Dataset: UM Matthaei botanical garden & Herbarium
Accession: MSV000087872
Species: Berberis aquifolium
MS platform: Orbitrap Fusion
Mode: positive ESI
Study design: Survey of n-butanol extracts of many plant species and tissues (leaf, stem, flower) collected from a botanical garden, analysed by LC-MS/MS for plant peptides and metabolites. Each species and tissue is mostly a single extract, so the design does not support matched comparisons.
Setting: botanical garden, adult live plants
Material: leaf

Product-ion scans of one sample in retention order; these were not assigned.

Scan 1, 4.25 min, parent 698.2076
150.055 : 7%,
168.066 : 6%,
181.050 : 7%,
182.053 : 3%,
287.055 : 8%,
288.060 : 9%,
296.105 : 26%,
397.107 : 18%,
414.112 : 4%,
417.133 : 4%,
425.101 : 10%,
429.134 : 100%,
457.127 : 9%,
460.174 : 13%,
488.171 : 81%,
506.183 : 8%,
667.163 : 5%,
698.207 : 57%

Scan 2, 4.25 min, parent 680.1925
264.079 : 2%,
265.086 : 1%,
281.081 : 7%,
284.104 : 5%,
295.097 : 2%,
296.105 : 100%,
311.092 : 2%,
425.102 : 4%,
429.134 : 5%,
457.128 : 11%,
475.142 : 2%,
488.171 : 43%,
506.181 : 3%,
617.128 : 11%,
631.183 : 2%,
634.229 : 2%,
649.155 : 17%,
662.217 : 13%

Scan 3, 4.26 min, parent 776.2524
153.019 : 6%,
264.078 : 19%,
265.085 : 5%,
283.097 : 7%,
295.095 : 4%,
296.105 : 46%,
462.192 : 6%,
507.183 : 5%,
519.106 : 11%,
525.191 : 8%,
550.763 : 4%,
551.133 : 32%,
553.186 : 4%,
565.147 : 5%,
583.159 : 12%,
584.227 : 11%,
614.203 : 100%,
776.261 : 47%

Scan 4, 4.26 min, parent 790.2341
58.066 : 2%,
85.029 : 3%,
264.078 : 2%,
265.086 : 3%,
266.094 : 5%,
281.081 : 3%,
284.105 : 2%,
296.105 : 58%,
537.119 : 2%,
553.116 : 2%,
565.114 : 34%,
579.130 : 1%,
582.115 : 7%,
585.140 : 3%,
596.154 : 2%,
597.140 : 30%,
628.182 : 100%,
790.236 : 8%

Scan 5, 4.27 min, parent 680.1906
264.079 : 2%,
265.086 : 1%,
281.081 : 7%,
284.104 : 5%,
295.097 : 2%,
296.105 : 100%,
311.092 : 2%,
325.131 : 1%,
425.101 : 3%,
429.134 : 4%,
443.112 : 2%,
457.128 : 6%,
475.138 : 1%,
488.171 : 27%,
506.182 : 2%,
617.129 : 6%,
649.157 : 6%,
662.203 : 4%

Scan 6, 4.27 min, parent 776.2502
58.066 : 8%,
153.019 : 6%,
263.071 : 6%,
264.079 : 21%,
282.088 : 6%,
283.096 : 6%,
296.105 : 53%,
297.111 : 5%,
462.191 : 9%,
507.181 : 9%,
519.109 : 6%,
551.135 : 49%,
565.149 : 6%,
583.158 : 19%,
584.227 : 9%,
614.203 : 100%,
747.739 : 7%,
776.256 : 57%

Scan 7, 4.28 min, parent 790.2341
58.066 : 2%,
85.029 : 3%,
264.079 : 3%,
265.086 : 3%,
266.094 : 6%,
281.081 : 3%,
296.105 : 53%,
537.118 : 2%,
551.132 : 2%,
553.113 : 2%,
565.114 : 33%,
579.130 : 2%,
582.115 : 7%,
585.143 : 4%,
596.157 : 2%,
597.139 : 34%,
628.181 : 100%,
790.237 : 7%

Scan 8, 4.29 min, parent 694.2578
58.066 : 62%,
233.118 : 2%,
264.079 : 3%,
281.082 : 4%,
295.098 : 3%,
296.105 : 100%,
425.104 : 2%,
429.134 : 8%,
457.128 : 5%,
459.147 : 3%,
470.127 : 3%,
475.141 : 3%,
502.190 : 8%,
520.199 : 3%,
617.149 : 4%,
649.177 : 7%,
662.193 : 2%,
676.243 : 4%

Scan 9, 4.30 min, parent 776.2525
153.018 : 6%,
233.117 : 5%,
263.070 : 6%,
264.078 : 21%,
283.096 : 5%,
296.105 : 53%,
297.110 : 5%,
387.122 : 7%,
430.105 : 4%,
462.189 : 6%,
519.110 : 6%,
525.192 : 7%,
551.135 : 32%,
565.152 : 6%,
583.155 : 16%,
584.224 : 10%,
614.203 : 100%,
776.258 : 50%

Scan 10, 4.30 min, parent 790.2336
58.066 : 2%,
85.029 : 3%,
264.078 : 3%,
265.086 : 3%,
266.094 : 5%,
281.081 : 3%,
284.105 : 2%,
295.097 : 2%,
296.105 : 51%,
537.117 : 2%,
551.134 : 2%,
553.114 : 2%,
565.113 : 30%,
582.115 : 7%,
585.138 : 2%,
597.140 : 29%,
628.182 : 100%,
790.243 : 8%

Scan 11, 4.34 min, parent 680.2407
264.078 : 3%,
281.081 : 4%,
284.105 : 4%,
295.096 : 3%,
296.105 : 100%,
425.103 : 4%,
429.135 : 2%,
443.113 : 4%,
457.129 : 6%,
460.116 : 3%,
475.139 : 3%,
488.171 : 8%,
506.182 : 6%,
631.181 : 2%,
634.227 : 2%,
649.154 : 2%,
662.223 : 17%,
680.234 : 52%

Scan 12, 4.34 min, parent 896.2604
181.050 : 11%,
281.081 : 7%,
283.097 : 2%,
284.104 : 9%,
295.097 : 7%,
296.105 : 100%,
467.131 : 1%,
475.140 : 1%,
479.134 : 5%,
506.184 : 2%,
524.190 : 1%,
716.221 : 1%,
896.259 : 11%

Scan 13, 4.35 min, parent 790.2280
58.066 : 10%,
85.029 : 3%,
97.029 : 2%,
264.078 : 3%,
265.086 : 4%,
266.094 : 5%,
281.082 : 2%,
284.104 : 2%,
295.097 : 3%,
296.105 : 63%,
551.135 : 4%,
565.113 : 30%,
582.117 : 5%,
583.159 : 3%,
585.138 : 2%,
596.156 : 3%,
597.139 : 29%,
628.181 : 100%

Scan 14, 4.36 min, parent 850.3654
137.060 : 5%,
235.077 : 2%,
252.080 : 2%,
263.071 : 3%,
267.102 : 3%,
281.080 : 6%,
283.097 : 16%,
284.105 : 15%,
295.063 : 2%,
295.097 : 39%,
296.105 : 100%,
311.093 : 2%,
607.235 : 3%,
625.242 : 2%,
657.271 : 3%,
688.312 : 36%,
747.700 : 2%,
850.366 : 32%

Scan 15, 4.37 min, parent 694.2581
58.066 : 41%,
264.078 : 2%,
281.081 : 4%,
295.097 : 4%,
296.105 : 100%,
310.121 : 2%,
425.102 : 4%,
429.133 : 2%,
443.112 : 3%,
457.129 : 7%,
459.144 : 2%,
460.116 : 2%,
475.140 : 3%,
502.186 : 5%,
520.198 : 3%,
617.130 : 2%,
649.158 : 4%,
676.240 : 6%

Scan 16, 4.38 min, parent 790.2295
58.066 : 7%,
85.029 : 4%,
264.079 : 3%,
265.086 : 3%,
266.094 : 4%,
281.081 : 4%,
284.105 : 3%,
295.097 : 3%,
296.105 : 83%,
551.135 : 4%,
553.114 : 4%,
565.113 : 29%,
567.129 : 3%,
582.116 : 5%,
585.141 : 4%,
596.157 : 2%,
597.139 : 32%,
628.181 : 100%

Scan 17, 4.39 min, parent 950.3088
71.050 : 4%,
85.029 : 11%,
118.034 : 2%,
129.055 : 3%,
267.971 : 2%,
281.081 : 2%,
295.096 : 4%,
296.104 : 85%,
311.092 : 3%,
341.160 : 2%,
454.793 : 2%,
565.112 : 11%,
582.117 : 3%,
597.140 : 43%,
599.157 : 3%,
642.197 : 100%,
804.246 : 16%,
950.308 : 67%

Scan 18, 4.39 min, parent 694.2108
58.066 : 52%,
264.079 : 3%,
281.081 : 5%,
295.098 : 4%,
296.105 : 100%,
298.121 : 2%,
310.121 : 5%,
311.091 : 2%,
425.100 : 5%,
429.134 : 9%,
443.113 : 2%,
457.127 : 4%,
459.144 : 2%,
502.187 : 11%,
520.199 : 2%,
617.142 : 3%,
649.159 : 5%,
676.239 : 4%

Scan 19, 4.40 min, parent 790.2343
85.029 : 3%,
127.039 : 1%,
264.079 : 2%,
265.087 : 3%,
266.094 : 4%,
281.081 : 3%,
284.104 : 2%,
295.096 : 2%,
296.105 : 59%,
537.118 : 2%,
553.114 : 3%,
565.114 : 33%,
582.117 : 6%,
585.140 : 3%,
596.156 : 2%,
597.140 : 31%,
628.182 : 100%,
790.234 : 6%

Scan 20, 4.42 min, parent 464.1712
85.029 : 2%,
106.050 : 5%,
181.050 : 2%,
261.088 : 2%,
281.081 : 8%,
284.105 : 3%,
295.097 : 2%,
296.105 : 100%,
302.197 : 2%,
333.110 : 3%,
373.108 : 2%,
389.102 : 3%,
401.102 : 22%,
418.105 : 12%,
421.127 : 2%,
432.143 : 2%,
433.128 : 34%,
464.170 : 75%

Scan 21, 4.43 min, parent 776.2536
153.018 : 5%,
263.071 : 6%,
264.078 : 18%,
283.096 : 4%,
284.105 : 3%,
296.105 : 49%,
387.123 : 4%,
399.124 : 4%,
415.081 : 3%,
431.152 : 4%,
462.191 : 8%,
519.108 : 7%,
539.133 : 4%,
551.134 : 46%,
565.150 : 6%,
583.159 : 16%,
614.202 : 100%,
776.255 : 49%

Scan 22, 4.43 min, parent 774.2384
281.080 : 1%,
284.104 : 3%,
296.105 : 24%,
507.144 : 3%,
519.151 : 1%,
537.119 : 2%,
549.118 : 8%,
563.134 : 1%,
569.145 : 17%,
581.145 : 23%,
582.214 : 5%,
612.187 : 100%,
756.263 : 2%,
774.241 : 70%

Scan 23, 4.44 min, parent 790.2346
61.029 : 2%,
85.029 : 2%,
91.040 : 2%,
264.078 : 2%,
265.087 : 3%,
266.094 : 4%,
281.081 : 4%,
295.096 : 2%,
296.105 : 53%,
537.119 : 2%,
553.115 : 2%,
565.114 : 31%,
582.117 : 6%,
585.142 : 2%,
596.158 : 2%,
597.140 : 29%,
628.182 : 100%,
790.234 : 7%

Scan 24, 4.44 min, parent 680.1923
264.078 : 2%,
265.086 : 2%,
281.081 : 5%,
284.104 : 4%,
295.097 : 1%,
296.105 : 100%,
310.119 : 1%,
311.092 : 2%,
425.100 : 3%,
429.134 : 6%,
443.113 : 1%,
457.127 : 4%,
488.171 : 13%,
506.179 : 1%,
617.128 : 7%,
649.155 : 11%,
662.216 : 2%,
680.201 : 25%

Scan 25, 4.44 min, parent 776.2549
153.019 : 4%,
263.070 : 5%,
264.079 : 12%,
283.096 : 5%,
296.105 : 77%,
431.148 : 3%,
462.191 : 7%,
519.109 : 5%,
525.188 : 4%,
539.135 : 3%,
551.134 : 50%,
565.152 : 5%,
568.136 : 4%,
583.163 : 17%,
584.226 : 6%,
614.202 : 100%,
747.466 : 4%,
776.256 : 52%

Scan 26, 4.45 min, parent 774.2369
284.104 : 5%,
296.104 : 46%,
466.086 : 3%,
507.145 : 37%,
519.145 : 15%,
521.157 : 7%,
524.145 : 4%,
539.169 : 5%,
549.117 : 12%,
551.172 : 11%,
567.189 : 3%,
569.144 : 17%,
581.145 : 34%,
582.212 : 43%,
612.188 : 100%,
728.283 : 3%,
743.224 : 4%,
756.264 : 10%

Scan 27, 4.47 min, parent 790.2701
58.066 : 48%,
85.029 : 3%,
263.071 : 3%,
264.078 : 12%,
281.081 : 5%,
283.097 : 3%,
284.104 : 3%,
296.105 : 100%,
430.105 : 3%,
519.109 : 4%,
551.135 : 30%,
553.112 : 5%,
565.108 : 14%,
567.131 : 3%,
583.160 : 14%,
597.140 : 27%,
628.187 : 75%,
790.269 : 68%

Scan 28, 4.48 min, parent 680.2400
233.117 : 6%,
281.081 : 7%,
295.095 : 4%,
296.105 : 100%,
310.122 : 6%,
329.103 : 4%,
397.107 : 10%,
425.103 : 4%,
429.133 : 64%,
443.111 : 4%,
457.129 : 7%,
475.141 : 4%,
488.170 : 35%,
506.183 : 5%,
617.150 : 4%,
649.181 : 8%,
662.225 : 14%,
680.234 : 64%

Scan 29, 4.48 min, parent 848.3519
82.047 : 6%,
105.848 : 5%,
137.060 : 6%,
152.937 : 5%,
250.251 : 5%,
281.079 : 9%,
283.096 : 11%,
284.104 : 9%,
295.097 : 50%,
296.105 : 100%,
333.691 : 6%,
359.712 : 5%,
406.047 : 5%,
462.195 : 6%,
558.225 : 6%,
686.292 : 23%,
848.351 : 52%

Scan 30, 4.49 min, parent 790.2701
58.066 : 18%,
85.029 : 4%,
233.117 : 5%,
265.085 : 2%,
281.081 : 4%,
284.105 : 4%,
295.096 : 2%,
296.105 : 100%,
311.092 : 5%,
551.133 : 7%,
553.110 : 4%,
565.111 : 13%,
567.127 : 4%,
583.161 : 4%,
597.141 : 24%,
628.181 : 81%,
747.788 : 3%,
790.270 : 25%

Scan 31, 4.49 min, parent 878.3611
167.070 : 5%,
181.049 : 6%,
207.049 : 4%,
281.080 : 7%,
283.096 : 11%,
284.104 : 14%,
295.097 : 45%,
296.105 : 100%,
340.155 : 13%,
355.890 : 4%,
469.166 : 5%,
488.171 : 7%,
513.185 : 8%,
617.511 : 4%,
716.307 : 29%,
746.498 : 5%,
825.221 : 4%,
878.365 : 33%

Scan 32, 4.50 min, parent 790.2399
58.066 : 17%,
85.029 : 3%,
264.079 : 3%,
281.081 : 6%,
284.105 : 4%,
295.097 : 3%,
296.105 : 100%,
311.095 : 3%,
338.139 : 3%,
525.194 : 3%,
551.133 : 4%,
553.113 : 7%,
565.112 : 14%,
567.127 : 3%,
583.162 : 5%,
597.140 : 28%,
628.181 : 79%,
754.289 : 2%

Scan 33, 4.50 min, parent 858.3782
70.066 : 47%,
229.155 : 100%,
266.151 : 9%,
294.145 : 11%,
296.107 : 11%,
390.097 : 43%,
408.108 : 22%,
420.108 : 27%,
438.118 : 24%,
456.129 : 8%,
513.167 : 35%,
528.173 : 8%,
558.188 : 14%,
576.196 : 23%,
666.267 : 9%,
684.276 : 22%,
804.345 : 11%,
840.365 : 11%

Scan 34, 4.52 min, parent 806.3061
58.066 : 26%,
167.071 : 24%,
181.050 : 13%,
385.129 : 13%,
386.130 : 13%,
417.154 : 15%,
418.158 : 22%,
539.170 : 100%,
551.170 : 40%,
553.187 : 23%,
556.172 : 14%,
582.210 : 15%,
583.196 : 14%,
599.213 : 16%,
614.240 : 93%,
747.751 : 17%,
774.264 : 18%,
806.300 : 64%

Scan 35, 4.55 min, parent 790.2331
58.066 : 4%,
85.029 : 3%,
91.040 : 2%,
97.029 : 2%,
281.081 : 4%,
284.105 : 3%,
295.097 : 4%,
296.105 : 100%,
311.091 : 4%,
327.147 : 2%,
553.114 : 7%,
565.114 : 11%,
567.127 : 3%,
582.115 : 2%,
596.158 : 3%,
597.140 : 26%,
628.181 : 70%,
790.234 : 11%

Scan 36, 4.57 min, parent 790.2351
85.029 : 3%,
91.039 : 2%,
281.081 : 4%,
284.104 : 4%,
295.097 : 3%,
296.105 : 100%,
311.091 : 3%,
327.146 : 2%,
553.113 : 7%,
565.113 : 10%,
567.127 : 3%,
570.115 : 2%,
582.116 : 2%,
585.142 : 2%,
596.154 : 3%,
597.140 : 26%,
628.181 : 79%,
790.234 : 11%

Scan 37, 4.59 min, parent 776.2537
167.069 : 2%,
179.034 : 3%,
281.081 : 5%,
283.096 : 3%,
284.104 : 3%,
295.097 : 2%,
296.105 : 100%,
388.150 : 2%,
416.128 : 2%,
525.193 : 7%,
539.137 : 2%,
551.134 : 28%,
565.148 : 2%,
568.137 : 4%,
583.161 : 25%,
584.230 : 4%,
614.203 : 52%,
776.257 : 55%

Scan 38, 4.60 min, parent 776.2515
107.050 : 9%,
167.070 : 13%,
181.050 : 12%,
281.080 : 7%,
296.105 : 100%,
303.050 : 20%,
304.053 : 13%,
385.127 : 10%,
386.133 : 13%,
387.144 : 9%,
388.148 : 10%,
417.156 : 9%,
525.193 : 42%,
551.136 : 17%,
583.160 : 15%,
584.229 : 32%,
614.204 : 38%,
747.675 : 8%

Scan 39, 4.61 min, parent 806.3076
58.066 : 12%,
167.070 : 8%,
296.104 : 8%,
386.132 : 9%,
507.146 : 10%,
539.171 : 100%,
551.170 : 30%,
553.186 : 18%,
556.176 : 12%,
557.179 : 8%,
571.196 : 10%,
582.214 : 12%,
583.199 : 10%,
599.216 : 10%,
614.240 : 84%,
644.236 : 9%,
774.257 : 16%,
806.301 : 40%

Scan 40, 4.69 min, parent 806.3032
58.066 : 17%,
167.071 : 26%,
168.074 : 10%,
181.050 : 21%,
233.082 : 9%,
358.138 : 9%,
385.128 : 14%,
386.134 : 20%,
507.146 : 11%,
519.143 : 10%,
539.170 : 100%,
551.170 : 37%,
553.187 : 17%,
582.212 : 14%,
614.239 : 86%,
644.240 : 23%,
788.288 : 9%,
806.299 : 42%

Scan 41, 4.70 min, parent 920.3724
82.923 : 1%,
154.184 : 1%,
189.860 : 1%,
213.935 : 1%,
267.104 : 1%,
281.080 : 6%,
295.097 : 18%,
296.105 : 100%,
311.090 : 2%,
458.160 : 1%,
493.481 : 1%,
525.605 : 1%,
681.233 : 4%,
713.260 : 4%,
746.320 : 2%,
758.318 : 4%,
836.536 : 1%,
920.370 : 36%

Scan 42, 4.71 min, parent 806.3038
58.066 : 25%,
167.070 : 15%,
181.050 : 15%,
296.104 : 9%,
385.130 : 15%,
386.132 : 20%,
511.179 : 9%,
519.144 : 11%,
539.172 : 100%,
551.172 : 46%,
553.187 : 20%,
556.173 : 18%,
557.183 : 7%,
582.213 : 12%,
599.213 : 17%,
614.238 : 74%,
644.245 : 16%,
806.298 : 45%

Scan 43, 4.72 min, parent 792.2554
296.103 : 9%,
415.167 : 10%,
507.145 : 64%,
519.143 : 29%,
521.160 : 26%,
524.149 : 16%,
525.153 : 51%,
537.156 : 16%,
539.171 : 26%,
550.194 : 10%,
551.172 : 16%,
567.192 : 13%,
582.213 : 100%,
600.225 : 39%,
670.313 : 9%,
746.344 : 9%,
774.251 : 9%,
792.250 : 56%

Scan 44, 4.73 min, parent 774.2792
97.065 : 9%,
207.065 : 8%,
296.104 : 13%,
479.143 : 7%,
507.144 : 100%,
509.162 : 7%,
519.145 : 41%,
521.162 : 21%,
524.145 : 11%,
525.154 : 6%,
539.169 : 13%,
550.188 : 8%,
551.172 : 11%,
582.212 : 78%,
747.610 : 7%,
747.731 : 7%,
756.260 : 13%,
774.274 : 59%

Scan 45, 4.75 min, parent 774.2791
246.969 : 5%,
296.105 : 15%,
442.100 : 6%,
479.147 : 6%,
507.144 : 100%,
509.162 : 6%,
519.144 : 37%,
521.162 : 19%,
524.147 : 14%,
525.152 : 6%,
536.145 : 8%,
539.172 : 16%,
551.170 : 15%,
567.189 : 10%,
582.213 : 76%,
742.239 : 5%,
756.271 : 8%,
774.278 : 48%

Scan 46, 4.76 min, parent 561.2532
85.029 : 2%,
133.102 : 2%,
140.116 : 2%,
151.039 : 2%,
205.779 : 2%,
229.234 : 2%,
236.760 : 2%,
399.199 : 100%,
399.271 : 11%,
461.037 : 2%,
487.168 : 3%,
561.251 : 42%

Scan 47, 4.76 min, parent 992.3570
127.039 : 1%,
167.071 : 1%,
191.070 : 2%,
263.070 : 1%,
267.102 : 3%,
281.080 : 6%,
283.097 : 5%,
284.104 : 9%,
295.097 : 24%,
296.105 : 100%,
311.091 : 3%,
681.229 : 5%,
712.263 : 2%,
713.258 : 6%,
742.290 : 1%,
744.302 : 22%,
948.366 : 8%,
992.354 : 20%

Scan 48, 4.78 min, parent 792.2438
205.111 : 11%,
296.104 : 10%,
297.108 : 10%,
422.079 : 10%,
507.146 : 84%,
519.145 : 35%,
521.159 : 22%,
524.150 : 15%,
525.155 : 44%,
536.145 : 12%,
537.153 : 16%,
539.173 : 16%,
550.190 : 13%,
551.171 : 14%,
567.190 : 19%,
582.214 : 100%,
600.223 : 36%,
774.251 : 10%

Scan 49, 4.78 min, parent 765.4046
69.071 : 2%,
82.934 : 3%,
82.939 : 2%,
96.071 : 2%,
204.895 : 2%,
311.169 : 8%,
311.672 : 7%,
312.172 : 2%,
332.174 : 3%,
332.676 : 2%,
339.120 : 2%,
377.209 : 2%,
392.196 : 34%,
392.698 : 42%,
393.190 : 100%,
395.204 : 90%,
670.353 : 2%

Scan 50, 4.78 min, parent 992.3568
191.070 : 4%,
235.076 : 3%,
267.102 : 3%,
281.081 : 5%,
283.097 : 5%,
284.105 : 12%,
295.097 : 25%,
296.105 : 100%,
311.090 : 3%,
375.202 : 3%,
596.011 : 2%,
681.234 : 5%,
713.261 : 6%,
744.305 : 24%,
873.228 : 2%,
899.062 : 3%,
948.365 : 6%,
992.350 : 27%

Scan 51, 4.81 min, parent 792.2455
205.111 : 11%,
359.148 : 9%,
422.079 : 13%,
479.150 : 9%,
507.145 : 80%,
519.143 : 38%,
521.162 : 23%,
524.148 : 21%,
525.156 : 39%,
537.157 : 13%,
539.172 : 20%,
550.184 : 13%,
551.167 : 15%,
564.205 : 9%,
567.193 : 18%,
582.214 : 100%,
600.220 : 30%,
792.253 : 67%

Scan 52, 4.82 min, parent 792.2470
205.110 : 9%,
422.075 : 11%,
507.145 : 76%,
519.143 : 29%,
521.158 : 14%,
524.148 : 15%,
525.155 : 21%,
537.155 : 10%,
539.172 : 19%,
550.187 : 11%,
551.170 : 11%,
567.185 : 15%,
569.180 : 6%,
582.213 : 100%,
600.224 : 21%,
760.225 : 7%,
761.209 : 7%,
792.255 : 57%

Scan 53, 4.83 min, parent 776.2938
61.906 : 7%,
93.862 : 5%,
182.926 : 6%,
295.098 : 8%,
296.104 : 78%,
314.262 : 7%,
456.121 : 15%,
493.164 : 8%,
509.151 : 14%,
521.161 : 13%,
525.191 : 100%,
553.183 : 9%,
556.234 : 11%,
583.219 : 9%,
584.227 : 72%,
602.239 : 14%,
758.281 : 19%,
776.290 : 100%

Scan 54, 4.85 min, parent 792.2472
205.110 : 12%,
410.078 : 8%,
422.080 : 17%,
479.150 : 9%,
507.146 : 83%,
519.142 : 30%,
521.160 : 16%,
524.146 : 15%,
525.156 : 20%,
539.172 : 13%,
550.193 : 7%,
551.172 : 14%,
567.185 : 12%,
582.214 : 100%,
600.224 : 27%,
747.650 : 9%,
774.249 : 7%,
792.253 : 57%

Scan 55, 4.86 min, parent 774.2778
58.066 : 5%,
296.104 : 15%,
422.080 : 10%,
479.151 : 7%,
507.145 : 100%,
509.158 : 9%,
519.143 : 44%,
521.160 : 23%,
524.148 : 18%,
525.155 : 8%,
536.142 : 7%,
539.172 : 17%,
551.172 : 17%,
564.209 : 5%,
567.189 : 12%,
582.213 : 87%,
756.262 : 5%,
774.274 : 52%

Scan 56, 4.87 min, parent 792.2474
181.050 : 11%,
205.110 : 11%,
296.103 : 11%,
422.078 : 9%,
507.144 : 91%,
519.143 : 31%,
521.161 : 23%,
524.146 : 17%,
525.155 : 28%,
537.153 : 8%,
539.172 : 19%,
550.188 : 16%,
551.173 : 12%,
564.197 : 9%,
567.189 : 21%,
582.213 : 100%,
600.222 : 17%,
792.250 : 63%

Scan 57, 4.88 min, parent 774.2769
58.066 : 6%,
295.098 : 8%,
296.104 : 25%,
410.078 : 5%,
422.081 : 10%,
479.150 : 5%,
507.143 : 100%,
509.164 : 6%,
519.143 : 45%,
521.160 : 25%,
524.148 : 11%,
525.154 : 7%,
539.171 : 13%,
551.170 : 16%,
567.188 : 10%,
582.212 : 85%,
600.227 : 5%,
774.279 : 54%

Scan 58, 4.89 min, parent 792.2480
205.110 : 10%,
479.149 : 10%,
497.164 : 9%,
507.144 : 69%,
519.142 : 32%,
521.161 : 27%,
524.147 : 18%,
525.157 : 22%,
536.151 : 7%,
537.154 : 12%,
539.171 : 18%,
550.188 : 8%,
551.168 : 19%,
564.203 : 11%,
567.190 : 15%,
582.213 : 100%,
600.226 : 22%,
792.247 : 60%

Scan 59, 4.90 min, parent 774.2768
205.110 : 7%,
295.097 : 6%,
296.105 : 22%,
422.077 : 13%,
507.145 : 100%,
509.162 : 6%,
519.146 : 30%,
521.159 : 23%,
524.149 : 16%,
525.154 : 8%,
536.148 : 7%,
539.167 : 15%,
550.190 : 6%,
551.168 : 15%,
567.189 : 10%,
582.213 : 87%,
756.268 : 10%,
774.277 : 46%

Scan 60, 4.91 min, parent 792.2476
205.110 : 11%,
479.144 : 8%,
507.144 : 85%,
509.169 : 8%,
519.147 : 30%,
521.162 : 21%,
524.146 : 15%,
525.154 : 21%,
536.149 : 8%,
537.156 : 9%,
539.169 : 14%,
551.168 : 13%,
564.204 : 10%,
567.190 : 14%,
569.183 : 8%,
582.213 : 100%,
600.221 : 25%,
792.252 : 44%

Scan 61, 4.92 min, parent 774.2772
58.066 : 10%,
295.096 : 8%,
296.104 : 18%,
422.079 : 9%,
479.152 : 9%,
507.145 : 100%,
509.158 : 5%,
519.146 : 35%,
521.160 : 20%,
524.148 : 14%,
525.154 : 5%,
539.170 : 11%,
550.185 : 7%,
551.171 : 16%,
564.207 : 5%,
567.188 : 10%,
582.213 : 78%,
774.277 : 45%

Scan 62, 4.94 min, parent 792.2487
333.808 : 8%,
504.116 : 6%,
507.145 : 69%,
519.142 : 26%,
521.161 : 24%,
524.151 : 12%,
525.156 : 14%,
539.172 : 18%,
550.184 : 10%,
551.172 : 19%,
563.415 : 6%,
564.206 : 6%,
567.190 : 14%,
568.202 : 7%,
582.213 : 100%,
600.224 : 14%,
670.311 : 8%,
792.250 : 57%

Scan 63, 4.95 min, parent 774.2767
58.066 : 8%,
295.096 : 10%,
296.104 : 23%,
422.080 : 11%,
479.149 : 7%,
507.145 : 100%,
509.162 : 10%,
519.142 : 33%,
521.160 : 21%,
524.149 : 16%,
525.152 : 9%,
536.148 : 8%,
539.171 : 12%,
550.180 : 7%,
551.167 : 15%,
567.191 : 9%,
582.214 : 71%,
774.275 : 40%

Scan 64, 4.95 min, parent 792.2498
167.070 : 5%,
422.078 : 13%,
479.147 : 7%,
485.152 : 6%,
507.143 : 82%,
519.143 : 26%,
521.161 : 22%,
524.146 : 18%,
525.156 : 13%,
536.150 : 9%,
539.171 : 15%,
550.185 : 8%,
551.172 : 14%,
562.725 : 5%,
567.190 : 18%,
582.212 : 100%,
600.220 : 18%,
792.251 : 58%

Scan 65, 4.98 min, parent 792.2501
191.070 : 9%,
410.079 : 7%,
422.081 : 18%,
494.878 : 7%,
507.144 : 96%,
519.144 : 30%,
521.158 : 31%,
524.146 : 15%,
525.153 : 9%,
536.148 : 7%,
537.157 : 8%,
539.170 : 19%,
550.187 : 14%,
551.172 : 15%,
567.192 : 14%,
582.212 : 100%,
600.227 : 10%,
792.249 : 52%

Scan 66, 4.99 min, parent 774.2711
58.066 : 20%,
234.089 : 8%,
235.098 : 5%,
281.081 : 5%,
295.097 : 21%,
296.105 : 100%,
311.093 : 6%,
411.087 : 5%,
507.145 : 92%,
519.145 : 33%,
521.160 : 17%,
524.147 : 16%,
525.158 : 8%,
539.171 : 12%,
551.170 : 11%,
567.188 : 6%,
582.213 : 67%,
756.288 : 15%

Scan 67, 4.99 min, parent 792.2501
205.110 : 11%,
422.080 : 15%,
507.144 : 69%,
509.159 : 6%,
519.145 : 30%,
521.161 : 22%,
524.148 : 11%,
525.157 : 7%,
536.150 : 9%,
539.170 : 14%,
550.189 : 7%,
551.167 : 14%,
564.207 : 10%,
567.185 : 14%,
582.213 : 100%,
600.225 : 10%,
774.243 : 7%,
792.248 : 61%

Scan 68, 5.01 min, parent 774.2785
58.066 : 12%,
281.081 : 6%,
295.095 : 20%,
296.105 : 59%,
301.071 : 25%,
302.074 : 15%,
340.154 : 6%,
422.079 : 11%,
479.153 : 8%,
507.145 : 100%,
519.147 : 36%,
521.159 : 21%,
524.149 : 18%,
539.170 : 18%,
551.170 : 16%,
567.190 : 8%,
582.212 : 71%,
774.280 : 41%

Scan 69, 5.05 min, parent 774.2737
295.098 : 8%,
296.104 : 21%,
422.078 : 3%,
507.144 : 49%,
519.144 : 18%,
521.160 : 10%,
524.146 : 7%,
525.154 : 4%,
539.172 : 8%,
550.184 : 3%,
551.173 : 10%,
567.187 : 4%,
582.213 : 55%,
681.197 : 3%,
728.272 : 3%,
743.225 : 4%,
756.267 : 12%,
774.277 : 100%

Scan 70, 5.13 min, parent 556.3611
70.066 : 66%,
112.087 : 100%,
186.160 : 54%,
209.117 : 1%,
482.287 : 9%,
556.360 : 51%

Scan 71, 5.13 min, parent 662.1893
62.976 : 1%,
280.098 : 5%,
297.100 : 2%,
300.970 : 1%,
398.140 : 4%,
414.134 : 3%,
442.129 : 24%,
460.139 : 7%,
470.124 : 6%,
488.134 : 19%,
519.067 : 1%,
586.139 : 1%,
588.191 : 2%,
615.753 : 1%,
616.182 : 15%,
634.190 : 4%,
644.174 : 4%,
662.187 : 100%

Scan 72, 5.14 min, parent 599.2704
165.091 : 6%,
167.070 : 11%,
181.049 : 4%,
201.037 : 5%,
209.081 : 5%,
232.997 : 4%,
295.314 : 4%,
398.173 : 4%,
437.215 : 100%,
599.267 : 54%

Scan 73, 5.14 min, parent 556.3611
70.066 : 65%,
70.898 : 5%,
79.880 : 5%,
112.087 : 100%,
186.160 : 48%,
209.118 : 20%,
264.845 : 6%,
269.702 : 7%,
482.284 : 9%,
493.072 : 8%,
556.362 : 45%

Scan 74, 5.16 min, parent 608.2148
110.100 : 2%,
122.945 : 3%,
178.048 : 3%,
259.070 : 3%,
418.164 : 14%,
446.160 : 68%,
608.213 : 100%
